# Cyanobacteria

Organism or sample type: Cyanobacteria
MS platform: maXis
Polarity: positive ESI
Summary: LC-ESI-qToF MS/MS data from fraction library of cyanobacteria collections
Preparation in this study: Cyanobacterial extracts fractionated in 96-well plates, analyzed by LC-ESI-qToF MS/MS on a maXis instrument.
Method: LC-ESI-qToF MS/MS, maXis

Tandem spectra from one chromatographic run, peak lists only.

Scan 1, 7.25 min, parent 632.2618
mz <- c(160.036, 232.023, 255.050, 302.159, 304.044, 322.055, 323.058, 384.212, 436.125, 632.267)
intensity <- c(39, 55, 44, 42, 40, 83, 53, 40, 100, 55)

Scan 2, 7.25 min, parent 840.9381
mz <- c(330.132, 384.220, 385.212, 498.279, 499.284, 548.322, 549.327, 570.300, 571.305, 572.305)
intensity <- c(14, 15, 13, 59, 15, 21, 14, 100, 41, 15)

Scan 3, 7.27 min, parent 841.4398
mz <- c(498.281, 499.279, 548.319, 549.322, 564.289, 565.305, 570.301, 571.306, 572.314, 837.926)
intensity <- c(37, 14, 14, 9, 23, 12, 100, 30, 10, 10)

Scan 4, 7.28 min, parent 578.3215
mz <- c(308.143, 324.143, 380.163, 461.103, 548.319, 549.327, 575.415, 576.312, 576.416, 578.327)
intensity <- c(24, 29, 20, 19, 63, 50, 40, 57, 25, 100)

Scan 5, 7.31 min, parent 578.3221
mz <- c(176.069, 281.095, 340.180, 380.174, 422.179, 548.319, 575.411, 576.313, 576.414, 578.328)
intensity <- c(9, 9, 15, 22, 8, 30, 45, 20, 30, 100)

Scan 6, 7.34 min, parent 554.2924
mz <- c(207.171, 347.223, 383.167, 508.326, 548.321, 549.319, 550.313, 551.328, 552.334, 554.291)
intensity <- c(20, 23, 18, 43, 28, 20, 36, 100, 33, 22)

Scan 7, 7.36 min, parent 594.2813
mz <- c(280.080, 324.139, 394.146, 395.150, 434.259, 435.254, 466.167, 467.176, 591.431, 592.348)
intensity <- c(31, 40, 65, 32, 43, 34, 100, 38, 41, 52)

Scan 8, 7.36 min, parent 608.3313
mz <- c(237.111, 309.132, 340.185, 352.174, 358.190, 396.205, 436.196, 564.282, 582.290, 608.338)
intensity <- c(26, 60, 26, 65, 38, 44, 100, 72, 48, 32)

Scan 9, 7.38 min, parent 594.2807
mz <- c(280.078, 281.084, 368.129, 394.146, 395.144, 466.168, 467.173, 523.282, 592.349, 594.289)
intensity <- c(25, 9, 16, 28, 12, 30, 14, 15, 10, 100)

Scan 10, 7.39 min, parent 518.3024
mz <- c(109.101, 123.079, 176.068, 180.085, 237.114, 279.155, 280.156, 316.141, 377.229, 492.295)
intensity <- c(44, 39, 67, 48, 61, 57, 75, 100, 45, 43)

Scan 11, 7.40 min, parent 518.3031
mz <- c(144.100, 176.066, 266.114, 266.153, 280.152, 316.140, 376.753, 508.030, 516.358, 518.310)
intensity <- c(3, 4, 3, 4, 7, 4, 3, 4, 4, 100)

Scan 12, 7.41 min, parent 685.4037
mz <- c(145.902, 211.095, 239.240, 330.159, 429.171, 497.304, 504.165, 570.296, 613.117, 685.412)
intensity <- c(9, 16, 11, 9, 12, 20, 10, 12, 10, 100)

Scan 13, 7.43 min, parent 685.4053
mz <- c(211.103, 391.179, 399.068, 497.312, 498.311, 519.443, 548.321, 558.171, 681.464, 685.411)
intensity <- c(5, 4, 5, 17, 5, 4, 5, 5, 5, 100)

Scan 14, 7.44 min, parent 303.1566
mz <- c(143.036, 207.175, 238.135, 273.694, 274.143, 283.148, 290.103, 292.157, 294.157, 303.161)
intensity <- c(12, 12, 12, 13, 66, 100, 11, 22, 29, 14)

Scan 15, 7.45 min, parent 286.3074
mz <- c(112.080, 131.093, 151.999, 187.067, 220.940, 224.156, 238.949, 247.137, 268.301, 284.336)
intensity <- c(82, 96, 85, 100, 70, 85, 72, 82, 70, 63)

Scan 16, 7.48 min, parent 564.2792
mz <- c(194.079, 308.147, 322.161, 338.157, 344.217, 362.228, 394.186, 476.298, 490.308, 562.336)
intensity <- c(12, 26, 6, 8, 17, 7, 8, 14, 7, 100)

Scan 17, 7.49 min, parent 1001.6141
mz <- c(176.067, 378.173, 476.295, 477.300, 530.034, 548.319, 549.321, 550.324, 954.629, 971.844)
intensity <- c(11, 8, 20, 8, 8, 100, 53, 18, 8, 8)

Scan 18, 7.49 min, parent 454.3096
mz <- c(114.055, 143.048, 202.928, 207.189, 228.126, 242.136, 322.237, 358.687, 436.306, 437.309)
intensity <- c(6, 6, 6, 6, 14, 9, 6, 6, 100, 40)

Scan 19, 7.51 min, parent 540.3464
mz <- c(111.083, 314.162, 316.175, 322.236, 436.306, 476.300, 522.344, 523.345, 524.349, 525.344)
intensity <- c(3, 6, 5, 2, 4, 2, 100, 60, 15, 3)

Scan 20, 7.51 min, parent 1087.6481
mz <- c(380.170, 381.181, 492.261, 548.318, 549.323, 562.334, 563.337, 564.291, 564.344, 582.295)
intensity <- c(12, 7, 6, 75, 20, 100, 17, 7, 6, 9)

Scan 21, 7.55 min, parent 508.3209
mz <- c(96.094, 256.164, 302.162, 322.247, 327.211, 440.010, 445.244, 484.238, 486.808, 508.324)
intensity <- c(9, 11, 9, 10, 9, 12, 10, 10, 11, 100)

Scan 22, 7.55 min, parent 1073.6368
mz <- c(324.135, 346.230, 380.164, 435.878, 548.320, 549.325, 550.334, 576.325, 686.837, 1073.652)
intensity <- c(9, 9, 16, 8, 100, 29, 12, 9, 10, 9)

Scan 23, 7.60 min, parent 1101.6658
mz <- c(135.004, 308.141, 380.166, 522.340, 562.335, 563.335, 564.279, 564.340, 846.524, 1101.682)
intensity <- c(4, 4, 10, 4, 100, 38, 7, 8, 4, 7)

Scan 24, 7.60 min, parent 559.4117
mz <- c(194.078, 308.147, 309.151, 324.141, 358.236, 380.166, 472.303, 490.313, 491.315, 559.415)
intensity <- c(39, 100, 17, 29, 60, 65, 30, 47, 14, 16)

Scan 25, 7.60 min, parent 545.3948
mz <- c(194.078, 308.148, 324.144, 344.218, 362.229, 380.165, 458.284, 476.297, 524.347, 530.313)
intensity <- c(51, 81, 50, 56, 40, 82, 70, 100, 50, 34)

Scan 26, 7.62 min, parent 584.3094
mz <- c(160.035, 216.060, 398.228, 399.234, 400.231, 512.290, 513.308, 581.306, 582.305, 584.316)
intensity <- c(34, 9, 42, 10, 7, 14, 7, 8, 13, 100)

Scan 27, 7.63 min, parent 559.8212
mz <- c(194.082, 308.148, 324.145, 358.235, 380.169, 381.171, 472.302, 490.315, 491.315, 544.323)
intensity <- c(29, 70, 41, 31, 92, 15, 34, 100, 24, 39)

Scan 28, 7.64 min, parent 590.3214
mz <- c(172.988, 177.069, 226.952, 255.121, 309.128, 322.126, 352.176, 376.211, 466.164, 490.279)
intensity <- c(61, 61, 84, 96, 84, 76, 100, 77, 75, 65)

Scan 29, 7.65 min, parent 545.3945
mz <- c(194.080, 227.092, 308.146, 344.221, 363.232, 380.170, 458.286, 476.300, 524.347, 545.402)
intensity <- c(33, 35, 100, 80, 27, 67, 27, 77, 32, 48)

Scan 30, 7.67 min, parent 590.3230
mz <- c(255.116, 322.126, 352.176, 374.158, 376.214, 406.670, 482.807, 544.288, 588.331, 590.329)
intensity <- c(4, 7, 5, 4, 6, 5, 4, 7, 6, 100)

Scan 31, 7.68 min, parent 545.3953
mz <- c(194.077, 252.121, 308.149, 324.137, 344.220, 345.221, 380.170, 476.296, 477.302, 545.401)
intensity <- c(80, 34, 79, 37, 61, 34, 47, 100, 47, 76)

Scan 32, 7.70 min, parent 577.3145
mz <- c(158.968, 239.990, 344.220, 428.794, 458.288, 477.404, 530.314, 531.323, 575.418, 577.317)
intensity <- c(30, 29, 39, 29, 100, 28, 85, 46, 72, 71)

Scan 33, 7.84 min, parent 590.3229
mz <- c(276.233, 344.220, 345.222, 458.286, 459.290, 460.294, 530.308, 531.309, 532.315, 590.329)
intensity <- c(1, 10, 4, 18, 7, 2, 24, 8, 2, 100)

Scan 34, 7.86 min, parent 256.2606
mz <- c(175.144, 183.090, 189.164, 199.914, 214.923, 234.939, 256.263)
intensity <- c(5, 5, 5, 5, 5, 4, 100)

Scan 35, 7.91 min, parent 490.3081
mz <- c(176.069, 264.086, 266.138, 267.146, 288.925, 305.100, 487.364, 488.295, 488.369, 490.314)
intensity <- c(7, 3, 7, 4, 11, 3, 7, 7, 5, 100)

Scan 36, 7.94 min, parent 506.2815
mz <- c(93.073, 144.081, 212.021, 373.241, 482.230, 490.315, 490.372, 503.326, 504.286, 506.287)
intensity <- c(9, 8, 6, 7, 6, 8, 6, 7, 6, 100)

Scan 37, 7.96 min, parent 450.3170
mz <- c(108.089, 114.055, 119.084, 135.116, 150.133, 166.169, 179.179, 242.136, 244.201, 450.321)
intensity <- c(3, 6, 4, 4, 3, 4, 5, 10, 3, 100)

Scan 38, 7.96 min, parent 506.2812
mz <- c(138.088, 207.177, 304.220, 314.155, 369.694, 381.279, 428.109, 479.314, 504.429, 506.288)
intensity <- c(5, 5, 6, 5, 5, 5, 7, 5, 7, 100)

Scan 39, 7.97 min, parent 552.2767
mz <- c(192.031, 210.044, 224.059, 228.055, 266.142, 356.132, 384.136, 496.264, 549.315, 552.280)
intensity <- c(12, 21, 13, 12, 14, 13, 13, 12, 17, 100)

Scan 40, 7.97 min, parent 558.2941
mz <- c(169.080, 176.067, 223.094, 266.136, 267.139, 322.162, 490.313, 491.315, 491.383, 492.318)
intensity <- c(4, 6, 3, 18, 5, 3, 100, 30, 2, 4)

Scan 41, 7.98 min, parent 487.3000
mz <- c(169.084, 176.068, 177.071, 223.094, 264.118, 266.137, 267.138, 320.149, 322.164, 487.299)
intensity <- c(18, 51, 4, 7, 4, 100, 6, 3, 4, 9)

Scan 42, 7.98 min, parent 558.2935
mz <- c(169.087, 176.067, 264.120, 266.135, 267.142, 344.213, 490.313, 491.316, 492.323, 493.320)
intensity <- c(6, 16, 5, 15, 5, 4, 100, 30, 5, 5)

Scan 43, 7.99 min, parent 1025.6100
mz <- c(315.137, 347.126, 490.124, 490.314, 491.308, 492.319, 558.297, 559.306, 562.330, 959.634)
intensity <- c(9, 7, 6, 100, 23, 14, 9, 13, 16, 8)

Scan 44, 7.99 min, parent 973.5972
mz <- c(490.308, 491.312, 498.274, 506.284, 506.859, 507.292, 508.289, 509.285, 653.253, 760.041)
intensity <- c(21, 11, 7, 100, 7, 44, 10, 9, 7, 13)

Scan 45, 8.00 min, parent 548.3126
mz <- c(308.150, 322.129, 360.219, 474.281, 490.315, 545.362, 545.402, 546.299, 546.481, 548.316)
intensity <- c(12, 18, 11, 16, 11, 14, 11, 54, 12, 100)

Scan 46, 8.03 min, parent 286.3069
mz <- c(140.081, 167.145, 169.200, 220.930, 244.083, 253.187, 259.891, 284.204, 284.292, 286.311)
intensity <- c(5, 6, 6, 8, 5, 5, 6, 5, 10, 100)

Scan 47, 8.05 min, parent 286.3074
mz <- c(144.107, 190.136, 195.086, 207.180, 227.143, 256.160, 258.891, 268.301, 284.298, 286.311)
intensity <- c(6, 7, 8, 6, 7, 7, 7, 15, 11, 100)

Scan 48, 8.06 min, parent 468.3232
mz <- c(97.064, 105.069, 114.055, 191.183, 242.141, 384.219, 450.323, 451.326, 452.329, 466.538)
intensity <- c(7, 5, 5, 5, 11, 5, 100, 49, 7, 16)

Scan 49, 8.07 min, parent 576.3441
mz <- c(194.078, 308.149, 324.141, 372.250, 373.256, 380.168, 486.321, 504.331, 505.331, 576.351)
intensity <- c(7, 10, 4, 8, 4, 10, 5, 6, 3, 100)

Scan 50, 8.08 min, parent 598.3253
mz <- c(160.038, 216.060, 309.233, 368.252, 412.244, 413.247, 526.307, 595.825, 596.309, 598.333)
intensity <- c(45, 20, 12, 20, 88, 20, 31, 10, 10, 100)

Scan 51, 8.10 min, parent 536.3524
mz <- c(207.213, 217.187, 228.128, 294.241, 362.198, 403.203, 462.117, 530.810, 533.206, 534.347)
intensity <- c(100, 65, 71, 92, 67, 65, 74, 72, 67, 65)

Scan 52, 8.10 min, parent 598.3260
mz <- c(160.036, 216.061, 330.134, 412.245, 413.246, 453.270, 526.315, 527.318, 596.305, 598.333)
intensity <- c(24, 28, 15, 100, 23, 6, 13, 7, 8, 98)

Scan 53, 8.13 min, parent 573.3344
mz <- c(194.082, 308.149, 324.143, 372.250, 380.169, 381.171, 486.322, 504.330, 505.334, 558.342)
intensity <- c(12, 61, 33, 21, 100, 15, 25, 90, 30, 23)

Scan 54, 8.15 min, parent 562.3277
mz <- c(176.067, 241.105, 295.119, 338.156, 339.159, 340.174, 430.913, 559.366, 560.313, 562.334)
intensity <- c(4, 9, 4, 20, 5, 2, 3, 3, 4, 100)

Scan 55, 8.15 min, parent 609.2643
mz <- c(176.069, 504.250, 515.233, 531.237, 541.212, 549.246, 550.251, 563.269, 591.260, 609.270)
intensity <- c(9, 14, 12, 25, 16, 19, 16, 13, 10, 100)

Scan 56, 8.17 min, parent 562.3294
mz <- c(176.068, 241.105, 242.108, 295.116, 336.141, 338.158, 339.159, 344.218, 559.395, 562.337)
intensity <- c(4, 7, 1, 2, 1, 16, 3, 1, 1, 100)

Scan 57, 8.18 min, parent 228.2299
mz <- c(143.993, 149.096, 159.980, 166.960, 184.966, 186.952, 188.111, 210.220, 228.233)
intensity <- c(18, 9, 6, 7, 8, 6, 7, 8, 100)

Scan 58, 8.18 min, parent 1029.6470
mz <- c(134.099, 306.074, 338.160, 490.308, 491.306, 562.335, 563.338, 564.341, 813.233, 899.554)
intensity <- c(6, 6, 19, 12, 8, 100, 43, 9, 6, 6)

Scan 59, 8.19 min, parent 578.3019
mz <- c(194.078, 308.146, 324.143, 372.250, 380.167, 486.321, 504.329, 505.337, 576.351, 578.309)
intensity <- c(6, 8, 3, 8, 6, 6, 8, 4, 83, 100)

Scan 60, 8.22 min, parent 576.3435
mz <- c(194.081, 308.148, 309.150, 372.250, 380.167, 486.321, 504.330, 505.336, 558.333, 576.350)
intensity <- c(4, 7, 4, 9, 7, 7, 9, 5, 5, 100)

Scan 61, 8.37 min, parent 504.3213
mz <- c(183.101, 278.133, 280.151, 280.192, 364.907, 383.174, 434.188, 471.399, 494.762, 501.357)
intensity <- c(40, 70, 100, 38, 37, 40, 40, 40, 46, 46)

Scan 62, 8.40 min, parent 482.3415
mz <- c(101.097, 109.103, 115.076, 137.095, 183.132, 258.173, 309.194, 464.336, 465.340, 466.345)
intensity <- c(6, 9, 7, 5, 5, 8, 5, 100, 36, 11)

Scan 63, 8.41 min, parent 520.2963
mz <- c(235.137, 270.313, 385.238, 423.211, 437.688, 447.932, 452.777, 499.351, 518.373, 520.304)
intensity <- c(11, 8, 8, 9, 7, 12, 9, 8, 8, 100)

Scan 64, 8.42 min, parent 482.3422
mz <- c(109.105, 143.108, 149.139, 192.153, 213.193, 256.152, 258.169, 464.338, 465.340, 466.344)
intensity <- c(7, 9, 7, 6, 7, 19, 8, 100, 61, 13)

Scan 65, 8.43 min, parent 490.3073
mz <- c(158.118, 176.068, 188.100, 223.129, 262.900, 288.923, 424.894, 435.223, 458.730, 490.315)
intensity <- c(7, 9, 8, 8, 7, 13, 9, 9, 8, 100)

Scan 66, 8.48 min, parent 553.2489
mz <- c(288.931, 315.239, 409.939, 424.780, 459.258, 508.324, 536.355, 537.362, 550.327, 553.255)
intensity <- c(6, 6, 6, 6, 6, 8, 16, 19, 8, 100)

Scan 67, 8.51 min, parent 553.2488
mz <- c(196.158, 241.183, 269.165, 421.202, 525.119, 536.362, 537.364, 551.268, 551.328, 553.255)
intensity <- c(10, 9, 9, 9, 9, 17, 16, 9, 15, 100)

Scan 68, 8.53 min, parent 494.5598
mz <- c(226.954, 228.137, 288.923, 348.129, 364.143, 369.254, 382.287, 427.247, 444.239, 494.566)
intensity <- c(10, 11, 17, 10, 10, 10, 10, 12, 19, 100)

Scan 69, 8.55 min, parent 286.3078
mz <- c(107.969, 135.996, 146.121, 177.048, 216.923, 220.935, 231.095, 262.152, 284.294, 286.311)
intensity <- c(4, 5, 6, 5, 6, 11, 6, 5, 12, 100)

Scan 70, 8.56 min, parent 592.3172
mz <- c(226.953, 271.116, 309.208, 391.128, 433.840, 457.192, 526.835, 555.362, 589.235, 592.323)
intensity <- c(8, 8, 7, 8, 10, 8, 7, 8, 7, 100)

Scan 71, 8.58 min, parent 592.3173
mz <- c(308.146, 399.832, 424.174, 476.813, 492.786, 537.359, 589.361, 590.381, 590.710, 592.325)
intensity <- c(3, 3, 2, 2, 3, 2, 3, 4, 3, 100)

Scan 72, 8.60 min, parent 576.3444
mz <- c(176.068, 177.071, 255.121, 308.148, 309.133, 352.173, 353.178, 458.301, 573.341, 576.352)
intensity <- c(4, 1, 5, 1, 2, 18, 2, 1, 1, 100)

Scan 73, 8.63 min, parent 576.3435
mz <- c(176.069, 237.156, 255.121, 256.122, 304.700, 309.136, 352.172, 353.178, 574.363, 576.351)
intensity <- c(3, 1, 6, 2, 1, 3, 12, 8, 1, 100)

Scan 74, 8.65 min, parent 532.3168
mz <- c(158.963, 226.953, 277.205, 291.148, 350.893, 377.187, 472.298, 473.310, 529.374, 532.323)
intensity <- c(13, 12, 11, 10, 11, 11, 40, 25, 12, 100)

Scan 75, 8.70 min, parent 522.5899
mz <- c(156.080, 160.109, 276.218, 288.715, 288.921, 386.251, 410.294, 508.326, 519.828, 522.597)
intensity <- c(5, 4, 4, 5, 4, 4, 4, 11, 4, 100)

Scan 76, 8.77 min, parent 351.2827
mz <- c(143.103, 220.929, 259.122, 271.243, 299.249, 310.691, 333.280, 335.278, 349.180, 351.288)
intensity <- c(8, 7, 9, 7, 7, 8, 20, 7, 9, 100)

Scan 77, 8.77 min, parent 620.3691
mz <- c(308.148, 344.218, 380.169, 458.285, 476.299, 530.302, 548.326, 549.325, 566.643, 618.358)
intensity <- c(85, 55, 66, 58, 59, 100, 71, 85, 49, 57)

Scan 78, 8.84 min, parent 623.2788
mz <- c(503.248, 531.241, 549.249, 550.257, 551.259, 559.237, 605.280, 620.380, 621.379, 623.288)
intensity <- c(4, 6, 5, 7, 7, 6, 5, 11, 5, 100)

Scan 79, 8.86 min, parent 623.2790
mz <- c(487.225, 531.239, 532.239, 550.258, 551.267, 559.232, 605.280, 620.378, 621.382, 623.286)
intensity <- c(5, 11, 5, 5, 12, 10, 5, 20, 12, 100)

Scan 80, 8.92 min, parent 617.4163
mz <- c(308.149, 344.219, 458.290, 460.303, 476.298, 502.310, 530.309, 548.323, 549.319, 617.420)
intensity <- c(49, 92, 56, 48, 61, 58, 48, 100, 52, 84)

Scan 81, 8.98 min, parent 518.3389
mz <- c(169.086, 226.954, 264.125, 266.134, 449.218, 508.334, 515.347, 515.390, 516.522, 518.346)
intensity <- c(5, 4, 6, 9, 5, 5, 5, 6, 7, 100)

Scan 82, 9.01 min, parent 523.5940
mz <- c(114.059, 249.132, 339.288, 360.881, 388.853, 402.284, 508.323, 509.327, 515.351, 520.589)
intensity <- c(21, 21, 22, 21, 23, 22, 100, 37, 21, 29)

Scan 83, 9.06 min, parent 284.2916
mz <- c(130.121, 157.893, 227.218, 233.136, 242.255, 254.154, 265.266, 268.304, 282.279, 284.295)
intensity <- c(4, 3, 3, 3, 2, 3, 3, 3, 6, 100)

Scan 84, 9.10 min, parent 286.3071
mz <- c(75.906, 206.886, 208.141, 220.934, 243.133, 260.891, 267.165, 268.301, 284.216, 284.296)
intensity <- c(9, 9, 9, 16, 9, 10, 9, 17, 11, 100)

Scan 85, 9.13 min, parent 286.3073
mz <- c(97.096, 164.157, 220.935, 228.197, 268.298, 270.140, 284.145, 284.293, 284.329, 286.311)
intensity <- c(6, 6, 11, 7, 10, 6, 6, 18, 8, 100)

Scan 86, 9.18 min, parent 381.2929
mz <- c(109.108, 226.951, 302.134, 305.280, 314.213, 349.106, 355.198, 361.142, 379.312, 381.297)
intensity <- c(10, 8, 9, 11, 9, 11, 10, 10, 9, 100)

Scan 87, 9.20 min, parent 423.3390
mz <- c(151.017, 288.924, 310.183, 319.218, 325.174, 365.224, 373.070, 390.932, 400.229, 421.175)
intensity <- c(81, 100, 74, 70, 70, 61, 76, 62, 80, 61)

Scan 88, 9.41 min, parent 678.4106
mz <- c(158.963, 184.887, 226.953, 252.115, 336.139, 408.161, 409.168, 675.477, 676.458, 678.418)
intensity <- c(15, 13, 16, 13, 17, 35, 14, 12, 11, 100)

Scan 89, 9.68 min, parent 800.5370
mz <- c(158.967, 226.952, 294.941, 311.926, 408.160, 516.316, 624.514, 625.518, 738.266, 800.543)
intensity <- c(9, 22, 12, 8, 8, 9, 32, 14, 8, 100)

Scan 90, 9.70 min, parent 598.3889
mz <- c(221.138, 226.952, 258.913, 380.273, 430.910, 581.419, 587.910, 595.914, 596.422, 598.395)
intensity <- c(6, 13, 5, 5, 5, 5, 5, 7, 8, 100)

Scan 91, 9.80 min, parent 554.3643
mz <- c(115.109, 226.967, 352.902, 371.234, 498.275, 551.364, 551.627, 551.891, 552.386, 554.370)
intensity <- c(6, 6, 6, 6, 6, 6, 7, 8, 6, 100)

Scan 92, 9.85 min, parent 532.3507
mz <- c(200.120, 254.069, 254.139, 308.198, 356.941, 496.341, 505.817, 521.378, 529.873, 530.557)
intensity <- c(75, 75, 81, 71, 77, 100, 87, 78, 75, 77)

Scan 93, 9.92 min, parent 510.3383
mz <- c(177.120, 226.954, 233.170, 320.185, 373.214, 439.159, 475.770, 507.372, 508.579, 510.344)
intensity <- c(8, 21, 8, 8, 8, 11, 9, 8, 77, 100)

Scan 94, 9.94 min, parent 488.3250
mz <- c(67.907, 226.951, 272.326, 276.162, 351.714, 352.894, 482.361, 485.378, 486.504, 488.332)
intensity <- c(5, 9, 5, 5, 5, 6, 7, 8, 7, 100)

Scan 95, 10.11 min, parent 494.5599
mz <- c(226.950, 280.915, 288.929, 323.699, 348.771, 362.920, 490.116, 492.313, 492.549, 494.566)
intensity <- c(7, 2, 2, 2, 2, 2, 2, 2, 4, 100)

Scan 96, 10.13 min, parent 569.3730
mz <- c(158.963, 173.153, 226.952, 362.925, 384.208, 533.306, 534.847, 550.551, 566.904, 569.381)
intensity <- c(39, 10, 23, 25, 8, 8, 9, 8, 18, 100)

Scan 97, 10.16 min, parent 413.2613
mz <- c(140.055, 158.965, 220.973, 276.933, 301.144, 372.186, 410.475, 411.341, 411.476, 413.267)
intensity <- c(5, 4, 4, 4, 11, 5, 9, 7, 10, 100)

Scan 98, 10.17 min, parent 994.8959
mz <- c(121.982, 226.948, 378.819, 475.319, 522.597, 523.602, 524.609, 524.823, 577.525, 686.461)
intensity <- c(8, 14, 7, 7, 100, 64, 14, 7, 7, 7)

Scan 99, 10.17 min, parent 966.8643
mz <- c(226.952, 288.923, 472.494, 494.209, 494.567, 495.300, 495.568, 496.302, 497.582, 966.863)
intensity <- c(24, 10, 9, 12, 100, 39, 25, 12, 10, 14)

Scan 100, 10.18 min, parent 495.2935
mz <- c(90.976, 188.100, 226.954, 270.314, 362.934, 450.987, 492.536, 493.222, 493.568, 495.300)
intensity <- c(1, 2, 7, 4, 3, 2, 2, 2, 2, 100)

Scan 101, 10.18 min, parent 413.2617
mz <- c(109.107, 211.037, 301.146, 305.858, 334.309, 377.059, 393.367, 410.471, 411.477, 413.266)
intensity <- c(10, 7, 15, 7, 7, 7, 10, 12, 22, 100)

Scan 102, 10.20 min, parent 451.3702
mz <- c(173.004, 216.921, 312.884, 321.665, 382.836, 407.225, 413.264, 414.275, 449.387, 451.374)
intensity <- c(3, 4, 4, 4, 4, 4, 14, 10, 5, 100)

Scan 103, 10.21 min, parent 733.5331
mz <- c(158.970, 190.895, 226.951, 294.948, 304.200, 362.918, 389.842, 468.867, 569.388, 733.544)
intensity <- c(11, 11, 19, 13, 11, 17, 12, 11, 15, 100)

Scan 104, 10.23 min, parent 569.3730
mz <- c(140.076, 158.966, 226.951, 235.131, 257.107, 294.943, 362.927, 430.914, 498.895, 569.379)
intensity <- c(10, 13, 42, 22, 8, 11, 34, 11, 8, 100)

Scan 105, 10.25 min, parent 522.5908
mz <- c(184.889, 252.872, 270.314, 320.858, 451.375, 456.827, 508.339, 520.545, 520.585, 522.597)
intensity <- c(1, 1, 2, 1, 1, 1, 1, 1, 1, 100)

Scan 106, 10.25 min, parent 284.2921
mz <- c(116.972, 144.105, 149.141, 218.871, 241.883, 264.286, 266.286, 269.697, 282.281, 284.296)
intensity <- c(1, 1, 1, 1, 1, 1, 1, 1, 2, 100)

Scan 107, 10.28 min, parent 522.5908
mz <- c(133.076, 184.892, 185.890, 269.306, 270.316, 318.112, 320.864, 456.864, 520.376, 522.597)
intensity <- c(1, 1, 2, 1, 3, 1, 2, 1, 1, 100)

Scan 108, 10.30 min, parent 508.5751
mz <- c(99.117, 226.955, 306.895, 370.000, 439.146, 441.300, 467.777, 474.308, 505.345, 508.581)
intensity <- c(8, 9, 12, 8, 12, 14, 8, 9, 12, 100)

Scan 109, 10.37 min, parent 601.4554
mz <- c(226.952, 284.850, 362.927, 388.236, 394.896, 430.909, 447.915, 546.807, 598.910, 599.371)
intensity <- c(73, 70, 69, 72, 65, 100, 65, 68, 72, 93)

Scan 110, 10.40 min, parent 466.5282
mz <- c(158.965, 180.171, 226.953, 259.920, 369.051, 423.968, 430.916, 463.329, 463.803, 466.535)
intensity <- c(4, 4, 4, 4, 4, 5, 5, 4, 5, 100)

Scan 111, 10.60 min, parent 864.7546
mz <- c(90.982, 226.952, 391.046, 522.598, 523.604, 670.320, 687.733, 765.711, 774.111, 844.641)
intensity <- c(8, 38, 8, 100, 13, 8, 8, 8, 10, 8)

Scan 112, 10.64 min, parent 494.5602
mz <- c(158.965, 226.952, 243.289, 260.784, 294.939, 362.923, 373.215, 492.364, 492.551, 494.565)
intensity <- c(3, 14, 2, 2, 2, 5, 2, 2, 2, 100)

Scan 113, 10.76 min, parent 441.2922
mz <- c(158.964, 226.950, 284.809, 306.902, 397.198, 438.274, 438.302, 438.503, 439.507, 441.298)
intensity <- c(3, 2, 2, 2, 2, 2, 3, 22, 13, 100)

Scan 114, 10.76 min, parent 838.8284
mz <- c(158.967, 226.953, 228.952, 294.934, 362.926, 430.911, 565.744, 566.890, 567.903, 702.860)
intensity <- c(25, 100, 12, 16, 20, 12, 12, 36, 19, 16)

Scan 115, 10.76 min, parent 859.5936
mz <- c(158.962, 226.954, 315.159, 438.507, 441.297, 441.350, 442.301, 443.302, 482.322, 523.589)
intensity <- c(14, 18, 16, 15, 100, 13, 34, 13, 13, 13)

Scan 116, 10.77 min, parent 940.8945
mz <- c(218.925, 226.952, 430.918, 478.166, 522.597, 523.602, 525.845, 635.912, 809.741, 899.173)
intensity <- c(12, 53, 15, 11, 100, 58, 11, 14, 12, 12)

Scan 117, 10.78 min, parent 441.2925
mz <- c(226.950, 238.906, 239.943, 306.897, 315.165, 373.146, 432.307, 438.501, 439.509, 441.296)
intensity <- c(4, 4, 4, 6, 8, 4, 5, 22, 25, 100)

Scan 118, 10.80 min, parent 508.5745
mz <- c(162.942, 184.898, 260.238, 270.313, 280.162, 284.815, 306.896, 441.298, 442.298, 508.580)
intensity <- c(7, 9, 7, 11, 9, 7, 17, 29, 16, 100)
